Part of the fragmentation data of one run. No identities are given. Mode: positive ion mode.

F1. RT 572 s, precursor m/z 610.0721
104.1054	4
184.0721	12
255.2306	5
283.2624	10
460.8218	4
607.3813	5
610.0743	100

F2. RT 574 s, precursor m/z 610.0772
184.0746	13
283.2615	4
608.4537	4
610.0750	100

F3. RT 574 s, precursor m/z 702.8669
90.9768	6
158.9646	17
184.0734	60
226.9511	100
312.2954	8
339.2899	22
362.9265	12
699.4630	5

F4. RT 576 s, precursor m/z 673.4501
158.9670	7
226.9553	7
265.9660	9
283.2635	13
284.2664	20
311.2938	12
312.2972	13
670.6227	7
671.0781	6
673.4474	100

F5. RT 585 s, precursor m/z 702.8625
90.9767	7
158.9642	24
184.0723	17
226.9508	100
294.9379	9
339.2855	5
362.9251	17

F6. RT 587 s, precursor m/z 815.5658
184.0444	2
184.0727	32
185.0779	6
207.9969	8
226.9515	5
341.3135	2
505.3438	3
605.5446	2
627.5358	5
770.8135	2
812.5295	5
812.6192	2
813.5159	3
815.5631	100

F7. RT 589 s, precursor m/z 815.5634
184.0729	24
185.0739	3
207.9963	5
226.9508	2
480.8267	2
627.5460	3
628.5418	2
629.5615	2
756.5547	2
811.6060	2
812.5243	3
812.6279	2
813.5248	2
815.5642	100

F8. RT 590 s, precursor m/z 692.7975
158.9671	3
216.9220	3
226.9527	9
311.2954	100
312.2936	15
484.7735	2
490.8065	2
675.6866	3
690.4664	4
692.7993	36

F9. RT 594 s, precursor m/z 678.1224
158.9664	10
311.2943	14
430.8418	5
676.4271	7
678.1190	100

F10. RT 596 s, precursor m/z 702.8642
90.9777	7
158.9632	17
184.0698	6
226.9506	100
264.2654	3
294.9432	6
311.2970	3
339.2920	4
362.9279	11
430.9105	4
678.1083	8
678.4602	12
678.7842	8
679.1385	4
699.2385	4

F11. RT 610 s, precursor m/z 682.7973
158.9633	13
226.9480	13
297.2787	10
311.2972	33
470.8035	19
520.7725	10
679.4493	21
680.4642	12
682.7924	100

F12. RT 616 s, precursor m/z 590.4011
158.9633	10
184.8897	14
226.9558	13
252.8734	20
320.8720	8
322.8687	14
340.8812	7
390.8513	9
587.5505	26
588.5607	11
590.4020	100

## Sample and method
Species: Mus musculus
Instrument: impact
Preparation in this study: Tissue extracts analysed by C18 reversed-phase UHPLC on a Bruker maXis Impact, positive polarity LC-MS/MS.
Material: uterus
Method: C18 RP-UHPLC positive maXis Impact
Treatment: Candida colonization
